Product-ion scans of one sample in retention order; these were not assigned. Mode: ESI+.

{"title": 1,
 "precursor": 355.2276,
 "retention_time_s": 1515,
 "mz_values": [125.045, 211.200, 224.272, 255.098, 267.000, 295.213, 296.295, 299.233, 308.290, 313.287, 327.770],
 "intensity_values": [3, 6, 2, 2, 2, 100, 11, 23, 2, 15, 2]}

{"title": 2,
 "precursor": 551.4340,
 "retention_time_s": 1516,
 "mz_values": [295.237, 313.298, 491.493, 495.436, 533.505],
 "intensity_values": [100, 18, 3, 3, 10]}

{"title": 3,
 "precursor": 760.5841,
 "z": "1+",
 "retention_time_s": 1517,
 "mz_values": [184.056, 236.021, 430.007, 431.184, 455.424, 478.443, 483.210, 503.417, 504.472, 505.205, 575.667, 577.023, 606.701, 648.573, 652.541, 655.530, 697.717, 700.577, 702.440, 724.194, 725.774, 742.905],
 "intensity_values": [100, 4, 5, 4, 7, 5, 8, 6, 4, 4, 11, 4, 6, 4, 5, 4, 4, 6, 7, 4, 6, 15]}

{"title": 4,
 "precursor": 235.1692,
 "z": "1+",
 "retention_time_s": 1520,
 "mz_values": [95.092, 105.091, 113.078, 117.131, 118.147, 119.111, 125.166, 131.113, 151.193, 162.107, 163.059, 165.190, 179.212, 189.193, 193.053, 193.874, 199.254, 206.180, 207.258, 217.206],
 "intensity_values": [3, 4, 13, 9, 71, 3, 7, 24, 4, 5, 15, 10, 7, 3, 13, 2, 3, 10, 3, 100]}

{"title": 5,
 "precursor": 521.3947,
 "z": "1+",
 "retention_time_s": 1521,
 "mz_values": [115.102, 149.145, 165.111, 193.086, 237.127, 265.012, 310.360, 331.345, 392.348, 400.207, 401.405, 418.408, 419.442, 461.423, 462.404, 463.435, 471.561, 486.498, 488.520, 502.889, 504.505, 505.395],
 "intensity_values": [12, 12, 15, 10, 14, 13, 27, 11, 12, 14, 24, 11, 17, 98, 11, 68, 14, 26, 14, 11, 100, 20]}

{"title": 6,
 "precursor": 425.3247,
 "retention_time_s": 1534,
 "mz_values": [95.085, 97.093, 112.988, 177.169, 181.074, 239.142, 269.260, 270.108, 282.998, 307.215, 313.348, 314.317, 335.351, 341.321, 365.245, 366.046, 369.269, 389.293, 393.388, 396.474, 407.432, 408.386],
 "intensity_values": [3, 4, 4, 3, 4, 5, 3, 3, 3, 3, 37, 9, 3, 11, 28, 4, 5, 4, 6, 3, 100, 28]}

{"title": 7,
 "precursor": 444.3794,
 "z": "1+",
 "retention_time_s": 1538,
 "mz_values": [118.918, 123.036, 139.957, 175.055, 257.255, 304.376, 315.229, 323.128, 324.345, 326.133, 365.376, 374.698, 384.315, 386.356, 387.297, 396.450, 402.691, 416.409, 427.373, 428.227, 429.004, 435.384],
 "intensity_values": [20, 13, 21, 11, 13, 10, 14, 10, 28, 10, 9, 15, 17, 29, 9, 32, 9, 13, 100, 46, 38, 23]}

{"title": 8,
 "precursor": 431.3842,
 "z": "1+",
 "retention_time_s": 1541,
 "mz_values": [95.093, 107.063, 131.141, 147.151, 149.072, 163.114, 173.070, 181.217, 191.134, 193.178, 198.252, 208.140, 209.155, 226.157, 227.110, 228.195, 244.117, 320.976, 343.147, 371.455, 385.797, 413.405],
 "intensity_values": [5, 5, 6, 4, 5, 11, 33, 5, 8, 3, 6, 4, 13, 8, 4, 24, 100, 6, 3, 3, 3, 5]}

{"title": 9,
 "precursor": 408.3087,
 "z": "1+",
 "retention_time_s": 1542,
 "mz_values": [206.086, 220.262, 221.146, 222.189, 248.241, 249.154, 250.176, 266.150, 267.225, 278.309, 294.240, 334.252, 348.050, 349.169, 362.370, 363.264, 390.436, 391.328],
 "intensity_values": [2, 12, 85, 21, 6, 31, 100, 65, 2, 3, 7, 4, 3, 3, 62, 46, 13, 9]}

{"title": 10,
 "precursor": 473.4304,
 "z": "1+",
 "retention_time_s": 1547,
 "mz_values": [163.195, 189.144, 253.181, 255.250, 284.334, 306.382, 313.272, 388.371, 393.317, 410.745, 413.429, 415.347, 416.244, 417.393, 418.150, 427.342, 428.377, 429.395, 431.347, 454.516, 455.449, 456.560],
 "intensity_values": [15, 9, 9, 9, 15, 18, 10, 9, 20, 18, 34, 12, 11, 82, 11, 13, 20, 9, 12, 15, 100, 41]}

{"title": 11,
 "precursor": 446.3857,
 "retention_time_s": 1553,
 "mz_values": [101.125, 137.051, 141.027, 163.141, 196.148, 199.205, 221.264, 308.308, 322.353, 332.389, 342.222, 359.965, 368.322, 373.307, 383.365, 386.133, 401.442, 422.320, 427.054, 429.485, 430.341, 431.206],
 "intensity_values": [11, 4, 9, 5, 5, 5, 7, 9, 6, 9, 6, 6, 12, 12, 8, 14, 8, 5, 7, 90, 100, 10]}

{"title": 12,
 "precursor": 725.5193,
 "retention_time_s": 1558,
 "mz_values": [177.099, 251.715, 265.221, 273.732, 295.721, 309.281, 341.385, 399.858, 441.413, 559.750, 582.350, 591.130, 605.780, 606.839, 627.067, 627.715, 666.717, 673.400, 695.280, 708.438, 717.082, 717.772],
 "intensity_values": [10, 17, 16, 18, 11, 11, 35, 11, 10, 10, 16, 80, 16, 13, 10, 44, 20, 12, 19, 13, 100, 31]}

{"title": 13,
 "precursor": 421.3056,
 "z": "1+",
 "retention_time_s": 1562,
 "mz_values": [193.070, 221.174, 238.264, 239.174, 263.294, 277.309, 281.239, 296.307, 301.048, 321.245, 349.928, 358.426, 361.395, 364.263, 365.307, 375.237, 376.322, 379.292, 385.348, 393.200, 403.391, 404.278],
 "intensity_values": [3, 5, 3, 4, 3, 3, 3, 3, 5, 3, 2, 3, 10, 3, 9, 4, 100, 6, 3, 4, 95, 11]}

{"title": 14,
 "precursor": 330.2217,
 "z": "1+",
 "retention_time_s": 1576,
 "mz_values": [98.983, 156.809, 192.173, 244.817, 267.005, 270.243, 326.686],
 "intensity_values": [32, 19, 22, 20, 19, 100, 24]}

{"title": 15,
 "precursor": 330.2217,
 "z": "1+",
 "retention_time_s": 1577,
 "mz_values": [109.124, 130.116, 140.095, 148.059, 168.916, 175.139, 185.176, 208.245, 213.170, 234.293, 244.995, 253.187, 254.079, 255.179, 255.963, 270.281, 271.280, 272.331, 274.156, 277.156, 312.336, 313.267],
 "intensity_values": [3, 11, 3, 4, 3, 4, 4, 3, 2, 3, 4, 3, 16, 6, 2, 100, 4, 14, 2, 7, 39, 29]}

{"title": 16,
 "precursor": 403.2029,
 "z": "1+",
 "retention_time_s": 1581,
 "mz_values": [83.019, 177.189, 197.129, 202.141, 203.260, 207.217, 221.216, 283.305, 284.322, 291.098, 297.219, 300.338, 312.387, 329.320, 342.832, 345.323, 347.190, 361.441, 367.429, 368.228, 385.406, 386.133],
 "intensity_values": [3, 3, 5, 6, 3, 3, 9, 34, 11, 6, 4, 13, 7, 31, 7, 8, 100, 11, 4, 3, 48, 10]}

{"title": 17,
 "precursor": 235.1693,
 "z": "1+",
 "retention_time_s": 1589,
 "mz_values": [95.053, 118.096, 123.102, 136.950, 151.103, 177.170, 179.197, 192.167, 217.234],
 "intensity_values": [10, 76, 5, 8, 10, 9, 30, 22, 100]}

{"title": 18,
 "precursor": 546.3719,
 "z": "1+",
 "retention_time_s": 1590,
 "mz_values": [135.048, 137.102, 280.333, 294.368, 358.281, 445.524, 458.742, 459.376, 460.540, 465.215, 467.492, 473.449, 483.786, 487.367, 488.497, 491.376, 502.037, 511.468, 518.135, 527.616, 528.558, 529.463],
 "intensity_values": [5, 6, 6, 10, 9, 16, 6, 6, 5, 5, 4, 6, 5, 69, 10, 7, 6, 13, 5, 15, 30, 100]}

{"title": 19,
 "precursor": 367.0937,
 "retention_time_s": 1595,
 "mz_values": [109.066, 111.139, 123.029, 137.036, 153.165, 165.191, 191.222, 193.206, 195.235, 209.194, 237.147, 262.186, 281.296, 293.288, 299.297, 307.373, 309.026, 311.020, 322.927, 325.287, 340.142, 349.313],
 "intensity_values": [6, 9, 10, 15, 4, 6, 9, 4, 8, 6, 6, 7, 8, 7, 7, 19, 100, 6, 5, 4, 48, 90]}

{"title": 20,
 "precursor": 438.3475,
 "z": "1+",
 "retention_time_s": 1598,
 "mz_values": [198.007, 239.170, 308.249, 324.768, 350.320, 364.335, 374.149, 378.180, 379.287, 380.348, 382.224, 383.318, 389.657, 392.458, 393.363, 394.204, 395.166, 402.496, 403.437, 419.513, 420.388, 421.454],
 "intensity_values": [7, 13, 6, 6, 8, 6, 10, 19, 12, 22, 6, 14, 7, 6, 15, 14, 5, 10, 11, 6, 95, 100]}

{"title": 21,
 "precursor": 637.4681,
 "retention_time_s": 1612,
 "mz_values": [177.092, 199.187, 221.222, 265.329, 317.786, 341.387, 355.929, 377.945, 393.125, 400.067, 443.854, 494.357, 503.123, 525.338, 581.442, 585.124, 606.979, 607.663, 620.861, 629.037, 629.707],
 "intensity_values": [2, 2, 3, 2, 2, 3, 5, 4, 4, 5, 2, 2, 32, 2, 7, 2, 5, 3, 2, 100, 33]}

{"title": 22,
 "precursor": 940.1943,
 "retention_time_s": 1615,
 "mz_values": [340.096, 430.815, 468.326, 523.059, 538.263, 566.257, 583.624, 584.364, 627.416, 799.709, 822.886, 852.782, 853.770, 854.790, 862.624, 881.731, 895.625, 896.539, 898.196, 903.998, 921.664],
 "intensity_values": [10, 4, 2, 2, 3, 100, 2, 43, 2, 2, 6, 4, 4, 11, 3, 3, 5, 4, 2, 9, 8]}

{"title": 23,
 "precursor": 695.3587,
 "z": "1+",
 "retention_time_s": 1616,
 "mz_values": [249.128, 326.055, 407.401, 425.331, 523.202, 537.592, 551.787, 571.337, 577.568, 594.632, 595.679, 596.510, 609.675, 628.559, 635.265, 637.370, 639.674, 652.162, 655.122, 659.486, 677.960, 687.081],
 "intensity_values": [12, 14, 11, 11, 9, 12, 12, 12, 15, 100, 25, 8, 10, 14, 29, 38, 8, 9, 8, 22, 25, 13]}

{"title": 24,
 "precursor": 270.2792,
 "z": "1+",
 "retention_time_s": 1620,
 "mz_values": [85.119, 95.123, 108.099, 109.040, 127.073, 136.071, 142.127, 156.184, 158.088, 165.100, 167.109, 196.209, 197.177, 206.196, 214.228, 224.031, 234.191, 243.117, 252.230, 253.270],
 "intensity_values": [18, 15, 5, 3, 3, 4, 4, 3, 12, 3, 3, 6, 6, 9, 3, 8, 11, 3, 100, 34]}

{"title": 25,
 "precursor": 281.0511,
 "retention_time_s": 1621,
 "mz_values": [95.085, 109.101, 135.117, 203.199, 263.236, 265.017, 281.051],
 "intensity_values": [2, 1, 1, 1, 2, 1, 100]}

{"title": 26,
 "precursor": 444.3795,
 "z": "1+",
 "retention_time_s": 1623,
 "mz_values": [135.081, 152.148, 163.026, 223.142, 224.119, 273.141, 299.190, 310.341, 311.281, 318.378, 324.369, 325.392, 360.117, 371.191, 384.350, 386.201, 388.415, 399.397, 409.146, 416.266, 427.385, 429.184],
 "intensity_values": [15, 30, 22, 44, 37, 36, 19, 26, 16, 48, 27, 58, 22, 32, 56, 100, 65, 14, 26, 15, 59, 57]}

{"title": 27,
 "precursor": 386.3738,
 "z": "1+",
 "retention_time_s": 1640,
 "mz_values": [98.096, 162.001, 194.088, 205.092, 217.159, 264.216, 273.093, 275.200, 283.334, 287.303, 306.260, 326.392, 330.353, 341.264, 342.161, 343.232, 344.257, 345.350, 351.365, 368.360, 369.383, 378.348],
 "intensity_values": [9, 8, 8, 8, 11, 6, 7, 13, 7, 7, 7, 18, 10, 23, 10, 11, 22, 25, 11, 100, 87, 9]}

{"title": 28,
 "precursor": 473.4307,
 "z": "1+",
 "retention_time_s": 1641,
 "mz_values": [179.161, 181.079, 183.056, 225.039, 265.208, 287.227, 339.264, 347.424, 387.250, 388.239, 399.335, 410.450, 413.314, 415.427, 417.288, 418.323, 429.272, 441.388, 443.337, 455.488, 456.509, 465.312],
 "intensity_values": [8, 9, 7, 10, 10, 10, 7, 9, 9, 26, 23, 19, 28, 11, 46, 7, 10, 7, 12, 100, 35, 7]}

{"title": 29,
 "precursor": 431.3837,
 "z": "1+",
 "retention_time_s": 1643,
 "mz_values": [98.984, 116.063, 128.953, 132.081, 133.087, 139.833, 178.086, 193.879, 235.070, 311.294, 312.298, 313.301, 364.198, 364.242, 372.287],
 "intensity_values": [100, 5, 7, 12, 8, 5, 7, 5, 5, 33, 46, 31, 5, 5, 10]}

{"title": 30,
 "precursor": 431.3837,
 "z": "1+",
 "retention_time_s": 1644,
 "mz_values": [163.128, 164.054, 173.113, 174.091, 176.154, 181.134, 182.108, 193.184, 209.168, 210.154, 227.206, 228.165, 229.154, 244.149, 245.150, 311.352, 312.325, 313.350, 320.982, 350.388, 414.332, 415.424],
 "intensity_values": [15, 21, 33, 20, 20, 13, 14, 12, 19, 13, 28, 76, 60, 99, 100, 23, 28, 18, 13, 69, 16, 78]}

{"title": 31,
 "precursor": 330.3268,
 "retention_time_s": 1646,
 "mz_values": [100.864, 147.930, 238.835, 262.939, 262.953, 269.273, 295.870, 313.301],
 "intensity_values": [13, 16, 15, 13, 11, 14, 16, 100]}

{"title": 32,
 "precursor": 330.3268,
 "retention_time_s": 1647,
 "mz_values": [270.321, 312.386, 313.338, 314.003],
 "intensity_values": [11, 41, 100, 5]}

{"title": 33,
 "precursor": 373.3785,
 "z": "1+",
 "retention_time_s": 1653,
 "mz_values": [106.022, 108.992, 151.149, 161.091, 192.116, 219.181, 224.968, 249.198, 252.236, 269.340, 289.160, 296.926, 301.255, 310.292, 312.282, 313.299, 315.210, 327.326, 335.368, 345.404, 356.303, 357.108],
 "intensity_values": [4, 4, 7, 5, 5, 4, 6, 5, 4, 6, 6, 6, 7, 16, 6, 14, 5, 12, 4, 5, 17, 100]}

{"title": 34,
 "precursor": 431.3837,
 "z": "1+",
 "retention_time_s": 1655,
 "mz_values": [98.984, 99.920, 99.937, 122.942, 174.853, 208.953, 209.000, 210.950, 248.873, 267.807, 276.219, 287.169, 298.917, 309.968, 311.294, 312.298, 343.015, 356.815, 361.025, 373.290, 401.200, 429.797],
 "intensity_values": [52, 3, 3, 3, 3, 13, 3, 6, 3, 3, 3, 3, 3, 3, 49, 100, 6, 3, 9, 4, 3, 3]}

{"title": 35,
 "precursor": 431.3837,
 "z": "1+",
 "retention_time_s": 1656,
 "mz_values": [163.114, 173.085, 198.191, 209.141, 227.270, 228.226, 229.290, 244.160, 293.270, 312.313, 318.854, 320.963, 343.188, 371.350, 373.345, 375.358, 386.214, 387.363, 401.246, 403.745, 413.408, 414.465],
 "intensity_values": [17, 19, 14, 18, 19, 43, 7, 70, 14, 100, 12, 42, 9, 12, 9, 7, 12, 10, 8, 8, 50, 7]}

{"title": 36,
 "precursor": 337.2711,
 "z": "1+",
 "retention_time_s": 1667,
 "mz_values": [95.085, 97.101, 99.996, 109.101, 111.117, 118.868, 123.117, 141.147, 165.165, 166.158, 169.819, 199.133, 307.282, 337.271],
 "intensity_values": [4, 4, 2, 5, 2, 2, 3, 2, 2, 3, 2, 2, 6, 100]}

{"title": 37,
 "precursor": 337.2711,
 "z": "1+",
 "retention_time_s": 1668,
 "mz_values": [108.852, 125.030, 137.124, 165.120, 177.061, 194.993, 207.140, 209.047, 221.225, 225.225, 247.235, 249.225, 267.331, 279.147, 291.328, 295.171, 304.303, 306.283, 307.266, 309.366, 319.296, 320.070],
 "intensity_values": [8, 12, 7, 11, 9, 5, 8, 6, 13, 15, 11, 8, 8, 7, 11, 12, 6, 7, 83, 7, 100, 12]}

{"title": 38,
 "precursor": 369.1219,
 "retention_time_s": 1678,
 "mz_values": [95.085, 109.101, 147.066, 149.045, 167.055, 225.043, 281.051, 299.062, 309.210, 327.076, 327.222, 340.357, 341.361, 369.125],
 "intensity_values": [3, 3, 16, 100, 17, 4, 50, 47, 10, 4, 4, 41, 16, 7]}

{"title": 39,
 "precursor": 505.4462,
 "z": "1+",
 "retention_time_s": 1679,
 "mz_values": [115.987, 120.944, 125.001, 128.953, 135.118, 138.128, 140.107, 199.870, 224.977, 239.198, 281.196, 318.287, 351.323, 393.321, 410.941, 412.805, 433.403, 434.358, 483.753, 505.446],
 "intensity_values": [2, 2, 2, 3, 3, 2, 10, 2, 2, 7, 55, 2, 26, 66, 2, 2, 5, 2, 2, 100]}

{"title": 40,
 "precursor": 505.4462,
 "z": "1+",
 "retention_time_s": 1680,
 "mz_values": [239.193, 240.232, 281.223, 282.033, 285.209, 393.376, 394.475, 417.359, 428.476, 447.361, 461.553, 486.967, 487.747, 488.483, 490.504],
 "intensity_values": [12, 8, 28, 2, 2, 100, 4, 5, 2, 4, 3, 3, 18, 15, 4]}

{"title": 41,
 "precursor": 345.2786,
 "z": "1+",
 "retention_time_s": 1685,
 "mz_values": [80.950, 105.848, 107.074, 123.153, 148.908, 163.179, 173.188, 191.041, 195.167, 201.123, 215.105, 217.185, 217.946, 233.273, 245.193, 257.198, 281.275, 285.247, 289.237, 300.349, 315.364, 327.354],
 "intensity_values": [6, 2, 2, 3, 9, 5, 16, 5, 4, 100, 12, 9, 4, 23, 11, 4, 3, 8, 13, 6, 11, 72]}

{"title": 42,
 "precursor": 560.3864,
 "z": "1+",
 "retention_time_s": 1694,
 "mz_values": [191.133, 205.217, 218.150, 273.173, 358.359, 362.245, 412.343, 413.415, 443.440, 463.257, 465.329, 475.188, 476.490, 497.483, 500.192, 515.464, 518.241, 530.273, 535.278, 542.007, 542.634, 543.433],
 "intensity_values": [10, 13, 8, 11, 9, 8, 8, 8, 10, 15, 14, 30, 9, 22, 18, 16, 10, 16, 11, 25, 100, 93]}

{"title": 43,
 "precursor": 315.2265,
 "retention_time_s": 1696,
 "mz_values": [117.052, 122.080, 123.121, 175.177, 177.094, 199.173, 211.237, 229.069, 231.269, 241.254, 255.322, 257.227, 265.246, 271.294, 273.332, 279.913, 287.276, 297.237, 298.333, 301.327],
 "intensity_values": [31, 7, 3, 7, 4, 7, 9, 5, 26, 24, 3, 3, 4, 2, 20, 16, 20, 100, 15, 3]}

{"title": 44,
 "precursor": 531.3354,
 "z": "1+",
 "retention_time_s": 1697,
 "mz_values": [207.142, 260.183, 331.336, 337.366, 345.347, 394.665, 415.435, 449.249, 453.116, 459.240, 468.688, 471.353, 472.373, 473.310, 475.383, 486.512, 495.569, 498.217, 501.262, 503.851, 513.499, 522.490],
 "intensity_values": [7, 7, 14, 7, 14, 8, 8, 11, 10, 7, 8, 63, 24, 19, 55, 17, 12, 10, 12, 15, 100, 8]}

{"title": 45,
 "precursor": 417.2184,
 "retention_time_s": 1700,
 "mz_values": [151.022, 165.121, 219.228, 256.259, 263.180, 297.369, 305.171, 311.363, 319.188, 331.038, 333.270, 343.341, 357.276, 361.268, 362.360, 363.234, 372.367, 375.308, 381.352, 389.469, 399.488, 400.355],
 "intensity_values": [3, 4, 4, 2, 3, 3, 6, 2, 12, 4, 3, 4, 5, 100, 3, 9, 5, 9, 3, 3, 20, 7]}

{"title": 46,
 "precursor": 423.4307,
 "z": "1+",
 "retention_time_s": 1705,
 "mz_values": [140.061, 151.178, 167.109, 206.986, 255.125, 259.230, 279.142, 292.286, 301.374, 321.222, 325.268, 335.404, 349.381, 363.282, 365.266, 367.207, 377.432, 378.362, 381.421, 405.392, 406.468, 414.843],
 "intensity_values": [100, 5, 4, 2, 4, 2, 3, 4, 3, 3, 3, 3, 12, 8, 2, 9, 5, 10, 2, 89, 8, 12]}

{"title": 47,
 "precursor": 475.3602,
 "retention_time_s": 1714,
 "mz_values": [139.076, 149.132, 151.148, 195.138, 196.141, 331.191, 332.194, 362.157, 363.159, 418.223, 419.225, 458.335, 475.359],
 "intensity_values": [2, 2, 3, 100, 68, 4, 8, 3, 6, 5, 17, 4, 4]}

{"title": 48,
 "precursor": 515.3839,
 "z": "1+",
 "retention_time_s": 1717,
 "mz_values": [203.160, 239.167, 297.694, 309.240, 311.171, 329.276, 333.341, 361.429, 389.402, 398.454, 414.429, 430.283, 454.441, 455.386, 456.349, 457.306, 459.394, 480.584, 486.420, 497.428, 498.494, 506.494],
 "intensity_values": [17, 10, 9, 16, 13, 43, 21, 14, 29, 21, 10, 27, 26, 80, 13, 36, 41, 9, 10, 100, 68, 12]}

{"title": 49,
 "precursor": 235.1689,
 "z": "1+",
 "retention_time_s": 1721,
 "mz_values": [109.116, 118.130, 121.112, 127.154, 128.988, 131.070, 137.026, 139.027, 160.909, 165.193, 189.134, 193.106, 205.252, 207.039, 217.199],
 "intensity_values": [5, 100, 3, 3, 4, 6, 11, 7, 4, 8, 6, 12, 4, 5, 77]}

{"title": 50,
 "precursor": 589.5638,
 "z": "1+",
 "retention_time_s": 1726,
 "mz_values": [306.279, 307.084, 319.012, 391.382, 423.435, 429.452, 458.676, 472.219, 475.319, 477.491, 491.939, 501.441, 502.473, 505.356, 519.498, 527.607, 529.558, 531.508, 547.311, 571.497, 572.794, 573.543],
 "intensity_values": [100, 4, 3, 2, 4, 3, 2, 3, 4, 4, 3, 5, 3, 6, 5, 5, 10, 14, 2, 29, 6, 12]}

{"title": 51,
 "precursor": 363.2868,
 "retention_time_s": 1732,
 "mz_values": [89.093, 99.135, 123.124, 127.101, 133.038, 135.159, 139.017, 148.982, 177.166, 191.176, 195.122, 237.243, 247.136, 257.232, 265.247, 293.177, 305.296, 306.275, 317.343, 327.396, 345.231, 346.375],
 "intensity_values": [10, 16, 9, 7, 11, 7, 6, 23, 11, 6, 35, 6, 59, 7, 15, 13, 8, 6, 9, 11, 100, 6]}

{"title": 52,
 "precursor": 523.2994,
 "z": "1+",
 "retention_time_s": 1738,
 "mz_values": [116.934, 193.023, 221.024, 297.103, 309.150, 323.296, 325.168, 400.035, 401.218, 445.387, 505.380],
 "intensity_values": [16, 13, 14, 4, 8, 2, 48, 3, 100, 4, 6]}

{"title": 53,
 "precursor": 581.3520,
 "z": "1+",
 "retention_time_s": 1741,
 "mz_values": [189.050, 227.199, 280.174, 293.190, 349.163, 423.358, 443.419, 461.478, 483.288, 507.349, 521.565, 522.550, 525.303, 534.934, 537.532, 541.268, 545.598, 554.865, 562.932, 563.591, 564.726, 572.379],
 "intensity_values": [24, 23, 24, 42, 23, 28, 36, 58, 27, 38, 100, 22, 32, 23, 26, 27, 27, 52, 50, 83, 91, 47]}

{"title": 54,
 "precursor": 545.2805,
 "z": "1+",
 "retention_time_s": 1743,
 "mz_values": [154.159, 209.171, 269.207, 300.113, 360.418, 431.183, 443.245, 447.227, 460.474, 461.451, 464.849, 477.363, 485.493, 487.594, 489.390, 497.452, 503.207, 510.371, 513.304, 526.699, 527.570, 528.491],
 "intensity_values": [14, 26, 28, 23, 12, 12, 14, 13, 22, 31, 13, 18, 82, 22, 37, 35, 14, 65, 16, 23, 100, 68]}

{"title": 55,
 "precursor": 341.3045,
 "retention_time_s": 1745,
 "mz_values": [81.092, 89.120, 95.045, 97.130, 109.097, 111.112, 113.002, 123.130, 137.084, 139.179, 211.022, 229.066, 239.266, 241.252, 250.010, 267.322, 285.218, 289.335, 323.315, 324.288, 326.177, 332.702],
 "intensity_values": [8, 6, 16, 14, 16, 13, 9, 11, 9, 5, 6, 9, 4, 4, 4, 45, 45, 7, 100, 8, 13, 11]}

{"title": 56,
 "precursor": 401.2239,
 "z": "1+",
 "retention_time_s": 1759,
 "mz_values": [91.905, 100.872, 109.995, 119.989, 183.988, 283.263, 289.097, 302.176, 311.294, 312.298, 313.302, 345.162, 346.164, 401.224],
 "intensity_values": [1, 1, 1, 1, 1, 6, 2, 1, 7, 12, 3, 29, 24, 100]}

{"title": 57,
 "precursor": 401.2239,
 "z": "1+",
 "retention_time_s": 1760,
 "mz_values": [111.000, 112.127, 117.126, 164.103, 283.311, 297.261, 311.325, 312.286, 313.347, 314.138, 317.391, 323.247, 344.409, 345.262, 346.286, 347.315, 356.440, 366.396, 368.415, 383.325, 384.472, 385.278],
 "intensity_values": [5, 5, 6, 4, 28, 6, 28, 100, 11, 4, 4, 4, 4, 89, 64, 4, 4, 4, 5, 4, 11, 13]}

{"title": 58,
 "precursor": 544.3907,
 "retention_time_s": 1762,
 "mz_values": [201.221, 258.288, 271.279, 316.325, 327.405, 333.288, 401.440, 402.430, 415.411, 457.466, 467.906, 470.766, 481.416, 486.551, 488.429, 508.812, 509.589, 526.417, 527.492, 528.679, 530.376, 535.065],
 "intensity_values": [15, 20, 8, 9, 7, 12, 11, 13, 8, 14, 8, 8, 19, 7, 15, 25, 79, 100, 81, 16, 13, 12]}

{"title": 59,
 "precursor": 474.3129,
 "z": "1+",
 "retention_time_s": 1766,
 "mz_values": [109.102, 128.953, 164.159, 195.138, 229.837, 304.013, 306.125, 325.309, 350.774, 361.157, 362.187, 372.017, 417.852, 418.254, 455.664, 474.312],
 "intensity_values": [4, 5, 3, 81, 3, 3, 14, 9, 3, 4, 100, 3, 4, 34, 4, 4]}

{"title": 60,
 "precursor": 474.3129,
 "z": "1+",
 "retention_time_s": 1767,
 "mz_values": [362.295, 401.491, 418.236, 456.410, 457.334, 458.226],
 "intensity_values": [11, 2, 89, 10, 100, 2]}

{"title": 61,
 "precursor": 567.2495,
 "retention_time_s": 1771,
 "mz_values": [211.141, 311.286, 322.059, 384.213, 420.513, 434.454, 451.039, 480.446, 482.891, 499.852, 507.542, 508.442, 509.513, 515.544, 520.471, 522.855, 531.577, 549.423, 550.373, 551.042, 555.689],
 "intensity_values": [17, 13, 21, 4, 2, 2, 2, 2, 3, 3, 6, 2, 4, 2, 2, 3, 6, 78, 100, 4, 2]}

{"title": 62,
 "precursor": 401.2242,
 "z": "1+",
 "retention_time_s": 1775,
 "mz_values": [289.099, 311.294, 312.298, 345.161, 383.333, 401.224],
 "intensity_values": [1, 48, 14, 22, 2, 100]}

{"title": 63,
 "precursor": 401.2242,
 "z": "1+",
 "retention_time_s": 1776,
 "mz_values": [181.133, 193.122, 255.281, 271.115, 308.324, 311.344, 313.196, 327.289, 337.298, 343.345, 345.326, 346.361, 365.413, 373.417, 383.453, 384.457, 385.150],
 "intensity_values": [2, 9, 3, 4, 3, 100, 2, 3, 2, 3, 24, 6, 6, 2, 22, 7, 3]}

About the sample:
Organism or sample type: Homo sapiens
Instrument: LTQ Orbitrap Velos
Study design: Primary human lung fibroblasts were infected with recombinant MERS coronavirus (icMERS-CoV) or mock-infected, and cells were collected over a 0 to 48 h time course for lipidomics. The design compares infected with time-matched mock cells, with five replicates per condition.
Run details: material: primary lung fibroblasts; time: 12 h; method: lipidomics LC-MS/MS, positive mode, HSS T3, LTQ Orbitrap Velos; treatment: mock infection (no virus)
Dataset: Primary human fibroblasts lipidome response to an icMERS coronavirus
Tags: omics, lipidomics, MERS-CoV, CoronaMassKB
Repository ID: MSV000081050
